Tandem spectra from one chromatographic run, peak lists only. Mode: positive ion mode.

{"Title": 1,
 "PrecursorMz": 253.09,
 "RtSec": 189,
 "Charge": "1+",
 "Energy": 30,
 "ms2": [[56.03,24],[62.90,27],[63.44,25],[68.11,34],[69.75,27],[69.95,28],[70.97,28],[80.76,31],[81.73,29],[85.06,25],[97.39,27],[113.69,27],[124.46,25],[130.65,26],[151.49,27],[161.96,25],[207.49,24],[222.94,100]]}

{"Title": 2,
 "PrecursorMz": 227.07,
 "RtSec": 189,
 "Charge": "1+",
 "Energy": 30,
 "ms2": [[56.50,10],[57.93,12],[65.14,10],[68.23,10],[70.90,10],[78.51,13],[80.44,12],[80.86,11],[81.04,11],[82.31,10],[88.36,11],[89.86,12],[91.74,11],[107.47,11],[127.82,12],[136.59,11],[174.60,11],[220.67,100]]}

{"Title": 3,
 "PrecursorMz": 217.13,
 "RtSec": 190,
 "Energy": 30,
 "ms2": [[52.92,88],[65.35,88],[65.43,74],[74.34,86],[74.37,78],[79.68,90],[84.43,100],[88.44,88],[110.19,83],[114.88,96],[128.74,93],[133.87,98],[140.91,87],[150.24,71],[159.74,98],[166.94,80],[199.68,87]]}

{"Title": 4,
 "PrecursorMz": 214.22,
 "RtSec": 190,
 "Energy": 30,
 "ms2": [[63.00,88],[65.54,71],[65.54,100],[65.56,83],[68.19,72],[68.23,70],[68.24,85],[68.26,75],[70.54,72],[74.03,75],[77.43,78],[77.43,78],[77.46,87],[88.68,82],[100.41,91],[149.02,75],[168.54,77],[208.97,78]]}

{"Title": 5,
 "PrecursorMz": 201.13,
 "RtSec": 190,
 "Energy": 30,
 "ms2": [[51.81,77],[57.98,81],[58.18,91],[60.34,88],[60.73,80],[62.29,83],[62.73,94],[65.20,100],[65.26,77],[65.27,80],[67.98,87],[88.23,97],[108.96,89],[141.33,71],[160.53,90]]}

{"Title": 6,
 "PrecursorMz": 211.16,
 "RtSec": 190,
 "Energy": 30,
 "ms2": [[50.41,79],[58.64,71],[58.70,78],[65.62,100],[68.61,90],[71.49,81],[81.74,75],[95.95,69],[97.99,78],[98.24,70],[102.12,70],[102.71,72],[104.00,67],[108.49,98],[110.11,69],[110.23,73],[172.06,71],[194.19,65]]}

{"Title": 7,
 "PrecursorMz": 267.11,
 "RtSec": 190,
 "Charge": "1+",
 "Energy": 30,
 "ms2": [[51.68,54],[53.58,62],[54.79,57],[55.36,58],[60.41,59],[62.81,86],[62.82,58],[65.38,60],[68.06,74],[71.82,54],[86.78,58],[104.61,59],[107.15,60],[149.55,61],[156.96,66],[198.67,58],[224.81,100],[224.82,83]]}

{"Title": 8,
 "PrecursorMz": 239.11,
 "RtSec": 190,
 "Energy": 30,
 "ms2": [[57.61,48],[62.57,44],[65.22,52],[65.33,46],[68.00,53],[73.92,62],[77.17,51],[101.94,52],[107.09,52],[118.92,45],[166.18,44],[190.32,46],[191.10,52],[218.33,56],[224.89,100]]}

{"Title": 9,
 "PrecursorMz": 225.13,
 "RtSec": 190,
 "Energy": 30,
 "ms2": [[52.12,52],[53.05,44],[56.43,48],[58.66,44],[58.69,49],[63.31,46],[65.97,48],[68.55,46],[68.60,49],[68.69,54],[86.96,48],[93.44,54],[101.88,53],[144.47,47],[157.97,48],[165.43,49],[175.14,49],[224.88,100]]}

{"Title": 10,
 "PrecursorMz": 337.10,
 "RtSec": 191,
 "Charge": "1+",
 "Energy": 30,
 "ms2": [[57.74,26],[67.45,37],[67.53,30],[68.39,28],[82.43,32],[91.73,29],[101.36,27],[102.69,30],[104.68,27],[135.20,30],[137.88,29],[147.79,33],[177.90,33],[179.64,31],[224.53,100],[246.15,30],[301.50,31]]}

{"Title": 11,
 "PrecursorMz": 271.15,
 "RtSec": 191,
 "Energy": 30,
 "ms2": [[64.96,68],[66.48,58],[67.52,68],[67.57,68],[67.61,64],[73.46,58],[76.73,61],[76.75,80],[121.86,59],[123.94,59],[155.83,65],[172.83,58],[177.53,66],[193.50,57],[206.20,65],[209.10,72],[225.31,100],[243.17,64]]}

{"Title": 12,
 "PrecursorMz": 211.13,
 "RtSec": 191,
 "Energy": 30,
 "ms2": [[50.49,77],[52.71,88],[60.72,87],[63.05,100],[65.65,84],[107.67,80],[108.60,92],[113.62,100],[138.68,84],[161.51,84],[185.93,83]]}

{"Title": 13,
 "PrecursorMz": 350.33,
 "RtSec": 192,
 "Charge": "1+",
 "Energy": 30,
 "ms2": [[53.84,30],[56.88,31],[62.76,32],[70.93,38],[71.01,30],[74.81,33],[77.12,30],[77.23,32],[84.53,35],[92.51,28],[104.45,32],[108.09,36],[119.44,33],[126.48,33],[150.24,32],[155.57,30],[178.49,34],[224.90,100]]}

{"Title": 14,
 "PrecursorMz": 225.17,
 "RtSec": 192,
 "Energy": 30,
 "ms2": [[52.99,18],[60.48,25],[62.94,21],[63.08,19],[68.10,27],[70.97,21],[74.10,22],[74.98,20],[78.55,23],[84.51,19],[89.34,20],[93.21,21],[93.82,21],[101.19,21],[105.78,21],[109.64,21],[177.65,22],[221.78,100]]}

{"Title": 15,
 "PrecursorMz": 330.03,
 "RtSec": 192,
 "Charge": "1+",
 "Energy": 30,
 "ms2": [[51.93,28],[53.19,25],[58.46,23],[60.89,27],[60.96,30],[61.64,28],[63.42,25],[68.66,32],[78.06,25],[94.07,26],[100.01,28],[142.71,29],[187.53,34],[222.83,100],[263.69,30],[300.37,27],[301.50,36]]}

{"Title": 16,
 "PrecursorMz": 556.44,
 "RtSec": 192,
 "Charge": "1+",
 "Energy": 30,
 "ms2": [[53.57,26],[54.48,29],[65.54,36],[68.06,28],[71.07,27],[74.09,32],[97.44,31],[100.98,32],[140.50,27],[141.09,29],[223.76,100],[240.41,30],[250.39,29],[301.26,26],[385.23,32]]}

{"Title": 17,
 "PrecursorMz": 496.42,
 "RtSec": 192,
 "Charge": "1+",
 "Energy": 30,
 "ms2": [[60.08,32],[63.48,5],[86.10,22],[104.11,100],[114.54,6],[125.59,7],[127.26,5],[149.32,6],[156.90,6],[170.28,6],[184.07,52],[212.32,6],[221.22,9],[221.24,34],[243.84,5],[301.49,12],[419.08,6],[494.89,6]]}

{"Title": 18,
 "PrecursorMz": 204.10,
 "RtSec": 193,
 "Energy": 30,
 "ms2": [[52.97,73],[54.25,68],[55.25,80],[57.22,80],[57.57,89],[59.44,69],[62.85,77],[62.94,88],[65.58,71],[68.19,100],[74.12,75],[78.43,79],[80.16,89],[89.55,79],[102.23,96],[109.51,88],[137.60,87],[161.18,74]]}

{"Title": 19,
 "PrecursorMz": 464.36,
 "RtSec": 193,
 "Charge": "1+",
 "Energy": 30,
 "ms2": [[52.46,29],[62.86,23],[66.01,22],[67.99,24],[68.02,25],[68.04,24],[71.70,23],[92.26,23],[102.20,25],[106.76,23],[133.50,25],[150.53,24],[175.43,24],[223.21,100],[276.15,28],[301.49,35],[379.01,28],[422.25,24]]}

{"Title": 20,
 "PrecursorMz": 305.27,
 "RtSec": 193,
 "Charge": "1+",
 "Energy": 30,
 "ms2": [[50.23,16],[52.92,14],[62.89,18],[65.39,15],[65.39,15],[65.45,15],[68.15,19],[74.80,16],[77.33,16],[81.65,15],[84.53,15],[88.51,15],[115.26,25],[125.15,15],[220.82,100],[233.39,17],[267.24,17],[301.49,36]]}

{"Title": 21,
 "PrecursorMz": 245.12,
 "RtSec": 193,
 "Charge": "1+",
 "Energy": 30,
 "ms2": [[52.08,17],[68.23,20],[73.95,24],[77.77,18],[80.81,17],[83.14,17],[88.39,17],[91.07,18],[92.56,17],[97.35,18],[106.84,19],[107.61,20],[128.26,16],[132.97,19],[135.18,16],[165.52,18],[204.24,17],[222.07,100]]}

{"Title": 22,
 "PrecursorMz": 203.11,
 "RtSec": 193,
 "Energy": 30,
 "ms2": [[50.54,65],[52.71,69],[60.39,73],[66.88,66],[67.94,92],[70.88,100],[76.07,75],[80.55,71],[81.03,93],[107.26,80],[115.26,76],[119.13,79],[138.55,75],[154.32,70],[155.76,85],[158.66,83],[177.42,78]]}

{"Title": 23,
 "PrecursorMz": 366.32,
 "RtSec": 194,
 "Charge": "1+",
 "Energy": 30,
 "ms2": [[53.84,41],[59.63,45],[62.76,53],[62.78,42],[65.27,46],[67.94,43],[67.97,48],[67.99,42],[77.12,56],[95.98,45],[129.90,44],[136.16,45],[142.29,43],[181.92,44],[186.80,41],[205.16,50],[209.01,43],[224.87,100]]}

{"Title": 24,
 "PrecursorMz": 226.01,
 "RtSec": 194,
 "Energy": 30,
 "ms2": [[52.17,80],[54.75,84],[55.85,89],[58.97,84],[63.44,94],[83.95,85],[125.53,90],[130.33,76],[144.27,92],[165.68,87],[169.04,100]]}

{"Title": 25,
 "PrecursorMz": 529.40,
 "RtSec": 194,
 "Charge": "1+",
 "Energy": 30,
 "ms2": [[57.94,36],[62.98,39],[64.61,36],[68.20,39],[68.23,44],[74.14,39],[77.40,41],[113.09,36],[148.61,45],[168.86,41],[224.74,100],[248.01,39],[254.14,45],[255.40,38],[260.33,39],[301.49,51],[477.83,41],[526.66,44]]}

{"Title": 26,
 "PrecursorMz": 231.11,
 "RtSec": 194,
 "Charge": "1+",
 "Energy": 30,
 "ms2": [[50.38,49],[52.37,57],[54.92,47],[60.43,47],[62.77,50],[63.89,52],[65.44,50],[88.33,50],[94.94,53],[107.81,47],[111.37,56],[126.05,62],[137.09,54],[155.72,48],[167.44,62],[216.32,50],[223.46,82],[223.47,100]]}

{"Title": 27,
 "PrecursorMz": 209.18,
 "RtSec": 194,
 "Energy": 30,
 "ms2": [[51.54,73],[59.64,73],[60.36,69],[62.63,71],[62.75,93],[67.87,76],[67.97,83],[67.97,77],[70.85,93],[95.52,69],[97.99,86],[102.10,81],[115.26,95],[126.92,76],[127.88,71],[140.80,72],[144.43,100],[156.92,76]]}

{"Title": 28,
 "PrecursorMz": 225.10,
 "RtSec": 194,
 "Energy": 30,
 "ms2": [[55.99,40],[56.55,38],[59.95,41],[60.60,39],[66.42,39],[68.69,38],[69.96,42],[80.48,38],[87.35,38],[104.09,48],[108.77,39],[108.78,46],[117.03,43],[161.58,43],[194.13,40],[210.02,45],[215.06,53],[224.89,100]]}

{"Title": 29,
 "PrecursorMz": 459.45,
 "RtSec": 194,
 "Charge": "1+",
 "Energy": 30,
 "ms2": [[65.41,17],[68.28,15],[70.97,16],[71.28,15],[77.43,14],[92.64,15],[98.49,15],[106.49,17],[107.52,15],[126.40,17],[139.45,14],[182.94,15],[184.04,15],[221.15,100],[245.09,19],[247.10,15],[301.49,32],[352.60,16]]}

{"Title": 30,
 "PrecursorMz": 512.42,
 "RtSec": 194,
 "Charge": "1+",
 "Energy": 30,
 "ms2": [[51.54,18],[56.09,20],[62.91,19],[65.43,19],[68.16,23],[89.61,22],[92.73,21],[98.90,19],[100.25,19],[179.27,22],[216.27,20],[221.55,100],[254.27,20],[301.49,36],[308.77,23],[317.83,22],[458.79,21]]}

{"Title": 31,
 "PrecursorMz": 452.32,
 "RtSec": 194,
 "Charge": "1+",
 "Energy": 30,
 "ms2": [[56.01,15],[62.84,17],[65.34,14],[65.42,14],[65.44,20],[66.07,16],[68.10,16],[68.16,21],[71.04,17],[77.30,20],[102.10,20],[139.13,16],[157.43,25],[221.91,100],[279.42,19],[293.05,18],[301.48,21],[320.65,16]]}

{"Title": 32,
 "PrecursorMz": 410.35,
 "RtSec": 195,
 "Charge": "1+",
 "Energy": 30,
 "ms2": [[62.69,16],[62.78,20],[62.83,19],[68.01,22],[73.94,19],[116.16,16],[133.31,16],[144.95,20],[196.67,18],[205.45,17],[214.25,17],[221.86,100],[251.26,16],[263.42,18],[301.49,27],[324.21,19],[375.05,18],[408.29,16]]}

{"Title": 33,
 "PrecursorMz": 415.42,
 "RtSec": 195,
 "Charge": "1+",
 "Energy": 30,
 "ms2": [[53.67,29],[66.75,31],[78.07,29],[94.16,30],[99.85,28],[105.53,32],[112.31,33],[125.72,31],[153.08,29],[164.30,31],[168.32,29],[212.13,30],[221.84,100],[221.86,53],[221.87,36],[225.08,38],[300.40,28],[351.27,35]]}

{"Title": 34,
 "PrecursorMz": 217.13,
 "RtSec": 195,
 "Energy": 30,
 "ms2": [[52.12,73],[54.14,100],[60.51,69],[62.92,96],[71.01,92],[73.76,97],[74.05,91],[92.87,73],[96.52,72],[98.06,81],[102.26,74],[115.10,79],[144.60,76],[147.16,78],[178.55,93],[182.41,95],[192.59,81],[209.54,91]]}

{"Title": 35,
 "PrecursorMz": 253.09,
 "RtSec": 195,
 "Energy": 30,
 "ms2": [[54.77,24],[62.73,24],[63.94,21],[75.58,20],[77.13,26],[83.91,22],[84.27,24],[92.34,20],[94.22,23],[97.29,23],[117.28,21],[121.12,22],[206.59,27],[222.95,100]]}

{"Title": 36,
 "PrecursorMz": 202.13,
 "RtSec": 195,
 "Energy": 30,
 "ms2": [[55.68,77],[57.71,72],[62.96,78],[63.11,80],[65.18,77],[65.24,76],[67.17,64],[68.05,78],[68.16,79],[70.92,72],[73.76,97],[77.86,77],[79.78,78],[112.05,89],[117.26,85],[187.38,100]]}

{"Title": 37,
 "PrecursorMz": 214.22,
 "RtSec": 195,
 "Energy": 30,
 "ms2": [[51.84,69],[60.59,70],[61.84,80],[62.92,69],[62.94,69],[63.00,100],[64.91,83],[65.44,83],[68.24,79],[68.26,78],[74.11,88],[76.22,90],[84.57,81],[87.57,81],[93.58,71],[97.44,71],[118.73,74],[123.18,73]]}

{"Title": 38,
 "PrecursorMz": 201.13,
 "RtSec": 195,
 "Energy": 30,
 "ms2": [[52.10,72],[60.11,87],[62.79,92],[65.20,81],[68.00,94],[74.62,85],[97.01,88],[101.55,87],[102.38,96],[112.39,79],[121.21,95],[139.45,100],[163.03,79],[170.30,84],[174.58,83],[181.95,83],[192.75,84],[194.69,80]]}

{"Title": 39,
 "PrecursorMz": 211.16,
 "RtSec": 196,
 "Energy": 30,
 "ms2": [[51.25,75],[56.55,91],[57.35,76],[58.62,87],[58.65,79],[60.33,77],[60.92,76],[63.43,86],[71.22,78],[74.65,88],[77.83,77],[84.44,78],[93.41,99],[113.03,95],[117.24,81],[145.37,100],[163.69,83],[209.31,80]]}

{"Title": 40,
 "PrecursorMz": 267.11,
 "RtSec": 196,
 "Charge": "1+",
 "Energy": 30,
 "ms2": [[62.17,31],[64.59,37],[64.86,33],[64.89,29],[64.91,33],[67.51,35],[67.51,30],[70.36,34],[70.36,36],[70.45,34],[73.46,34],[84.54,32],[154.91,38],[195.86,38],[197.52,38],[222.73,85],[222.74,100]]}

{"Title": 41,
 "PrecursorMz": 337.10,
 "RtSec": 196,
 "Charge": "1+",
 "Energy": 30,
 "ms2": [[67.43,36],[67.46,31],[67.76,32],[70.27,32],[70.36,38],[70.37,35],[70.40,30],[83.79,36],[85.62,32],[94.07,31],[95.10,48],[116.06,34],[127.28,34],[163.28,31],[206.83,34],[224.82,100],[280.91,41],[282.65,32]]}

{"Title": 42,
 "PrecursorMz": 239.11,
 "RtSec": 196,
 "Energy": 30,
 "ms2": [[55.17,11],[55.71,11],[62.49,11],[62.61,10],[65.17,12],[76.84,11],[137.94,13],[138.93,10],[153.41,12],[178.20,14],[182.53,10],[220.68,100]]}

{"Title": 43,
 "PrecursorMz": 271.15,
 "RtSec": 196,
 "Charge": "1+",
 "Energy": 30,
 "ms2": [[62.37,40],[62.99,41],[65.14,40],[65.19,36],[65.31,38],[73.84,41],[82.85,43],[104.55,43],[120.63,41],[129.08,41],[156.52,42],[166.82,45],[179.35,44],[225.13,100]]}

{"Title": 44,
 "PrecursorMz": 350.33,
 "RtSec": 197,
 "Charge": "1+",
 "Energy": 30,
 "ms2": [[56.81,26],[62.95,28],[63.03,30],[68.13,29],[71.16,31],[77.22,30],[95.67,36],[100.55,31],[118.95,31],[126.46,32],[140.06,29],[150.44,31],[215.43,33],[222.83,100],[222.85,52],[259.13,31],[268.66,36],[301.49,55]]}

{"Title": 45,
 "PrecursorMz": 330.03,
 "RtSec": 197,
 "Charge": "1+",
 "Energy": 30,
 "ms2": [[51.29,38],[54.64,35],[62.86,36],[63.50,36],[68.10,35],[70.97,41],[74.02,34],[88.11,36],[97.92,33],[105.04,33],[107.47,34],[123.64,34],[127.12,35],[221.38,34],[225.19,100],[300.41,34],[310.03,36]]}

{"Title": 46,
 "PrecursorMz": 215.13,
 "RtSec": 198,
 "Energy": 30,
 "ms2": [[51.00,79],[54.28,90],[58.76,84],[66.02,88],[68.70,100],[94.69,83],[95.56,80],[96.34,94],[99.68,79],[99.95,74],[109.34,76],[112.38,82],[127.47,78],[131.25,75],[161.43,95],[184.52,98]]}

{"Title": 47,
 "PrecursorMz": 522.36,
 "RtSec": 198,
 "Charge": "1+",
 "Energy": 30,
 "ms2": [[58.29,32],[62.87,34],[65.27,33],[70.92,34],[92.78,29],[107.66,38],[110.89,27],[133.62,27],[167.85,31],[200.99,27],[206.67,31],[220.56,29],[223.57,100],[230.12,27],[234.46,28],[301.49,43],[316.60,31],[463.85,32]]}

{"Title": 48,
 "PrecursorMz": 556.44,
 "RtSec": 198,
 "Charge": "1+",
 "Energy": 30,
 "ms2": [[50.88,26],[53.37,24],[62.10,24],[62.74,29],[62.90,33],[68.06,26],[92.34,25],[146.65,28],[156.17,25],[220.91,42],[221.24,66],[221.25,100],[301.49,45],[302.70,24],[329.96,25],[334.90,26],[509.14,25],[527.85,30]]}

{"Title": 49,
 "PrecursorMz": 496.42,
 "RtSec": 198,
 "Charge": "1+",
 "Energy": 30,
 "ms2": [[61.06,21],[65.85,17],[81.36,16],[102.10,23],[106.96,16],[129.37,15],[131.14,20],[221.23,100],[221.25,32],[301.48,23],[315.88,19]]}

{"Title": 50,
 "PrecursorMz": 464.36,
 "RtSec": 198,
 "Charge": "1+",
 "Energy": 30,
 "ms2": [[55.01,63],[57.18,60],[62.83,48],[62.91,64],[65.47,52],[68.16,65],[70.96,53],[71.08,63],[91.42,57],[92.69,53],[96.88,64],[102.10,65],[201.04,55],[224.39,100],[224.40,79],[304.58,59],[367.22,56],[408.40,59]]}

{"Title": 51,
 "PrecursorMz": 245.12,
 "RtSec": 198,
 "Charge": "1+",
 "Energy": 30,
 "ms2": [[50.40,45],[55.53,42],[55.77,44],[60.71,41],[62.18,50],[62.86,56],[67.55,47],[68.10,48],[70.99,52],[77.30,44],[104.41,46],[140.90,50],[141.17,51],[217.00,50],[225.54,100],[233.53,47]]}

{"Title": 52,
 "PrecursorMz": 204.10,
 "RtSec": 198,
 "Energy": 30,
 "ms2": [[55.77,75],[62.57,78],[65.45,84],[65.53,84],[68.00,90],[73.14,73],[84.47,97],[84.60,91],[85.05,75],[88.58,95],[102.09,88],[102.40,100],[104.61,98],[107.18,82],[113.43,81],[129.12,81],[165.18,77],[188.28,76]]}

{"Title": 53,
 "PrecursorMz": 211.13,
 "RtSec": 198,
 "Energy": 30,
 "ms2": [[52.54,71],[55.58,100],[55.95,65],[56.49,77],[56.54,73],[63.40,69],[71.59,70],[82.46,73],[84.95,82],[88.41,70],[98.11,72],[120.65,72],[161.47,78],[191.48,74],[194.50,78],[195.79,83]]}

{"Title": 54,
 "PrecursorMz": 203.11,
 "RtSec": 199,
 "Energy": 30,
 "ms2": [[52.19,69],[56.59,77],[57.73,82],[62.39,79],[62.79,70],[62.83,85],[63.27,75],[77.06,84],[77.26,94],[77.27,100],[84.55,89],[86.08,84],[107.28,73],[136.56,81],[138.99,80]]}

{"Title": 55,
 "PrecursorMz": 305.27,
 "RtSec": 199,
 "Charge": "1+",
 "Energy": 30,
 "ms2": [[50.94,31],[54.50,33],[59.97,27],[61.02,41],[61.99,29],[63.39,33],[67.67,31],[71.62,38],[76.39,28],[78.51,28],[102.31,29],[104.27,30],[114.12,29],[125.19,35],[223.20,100],[223.21,63],[299.45,30]]}

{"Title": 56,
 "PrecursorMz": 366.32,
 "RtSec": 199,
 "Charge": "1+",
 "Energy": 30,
 "ms2": [[65.51,26],[68.38,24],[76.79,25],[77.35,22],[77.58,22],[98.02,24],[107.82,23],[109.03,25],[121.19,24],[174.06,25],[188.87,24],[206.90,23],[221.00,100],[221.01,69],[262.10,22],[287.45,25],[301.49,37],[307.16,23]]}

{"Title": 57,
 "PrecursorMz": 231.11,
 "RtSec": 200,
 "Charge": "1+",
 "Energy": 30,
 "ms2": [[56.68,16],[65.39,16],[65.50,16],[68.24,18],[83.13,15],[97.31,17],[103.70,16],[110.63,14],[161.62,18],[221.50,100]]}

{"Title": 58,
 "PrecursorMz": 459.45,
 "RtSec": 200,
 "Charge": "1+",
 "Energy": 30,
 "ms2": [[60.08,67],[65.26,69],[69.96,73],[70.91,73],[74.26,64],[77.25,67],[77.59,69],[82.14,64],[116.13,80],[149.59,93],[153.27,64],[154.25,64],[175.15,65],[225.37,92],[225.38,100],[380.40,70],[388.53,67],[398.20,71]]}

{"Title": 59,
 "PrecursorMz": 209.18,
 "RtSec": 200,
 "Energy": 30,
 "ms2": [[52.86,86],[58.23,84],[62.81,99],[65.35,83],[67.87,100],[68.49,84],[70.92,95],[72.41,79],[75.08,85],[104.44,78],[104.48,85],[105.80,86],[122.93,79],[139.28,77],[168.39,89],[175.43,92],[190.06,89],[200.68,85]]}

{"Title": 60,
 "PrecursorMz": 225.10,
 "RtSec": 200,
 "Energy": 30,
 "ms2": [[53.05,80],[56.06,69],[60.24,97],[62.64,74],[65.35,76],[70.85,100],[70.96,94],[80.51,75],[94.75,73],[96.96,77],[100.77,100],[116.06,91],[118.36,91],[131.00,70],[168.65,77],[179.95,79],[219.54,84]]}

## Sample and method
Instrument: Thermo Q Exactive HF-X Orbitrap
This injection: run type: pooled QC; method: reversed phase C30, polarity switching; chromatography: Reversed phase; Thermo Accucore C30 (150 x 2.1 mm, 2.6 µm); sample source: Plasma VLDL Fraction; material: Blood (plasma); sec fraction: QC Pool
Data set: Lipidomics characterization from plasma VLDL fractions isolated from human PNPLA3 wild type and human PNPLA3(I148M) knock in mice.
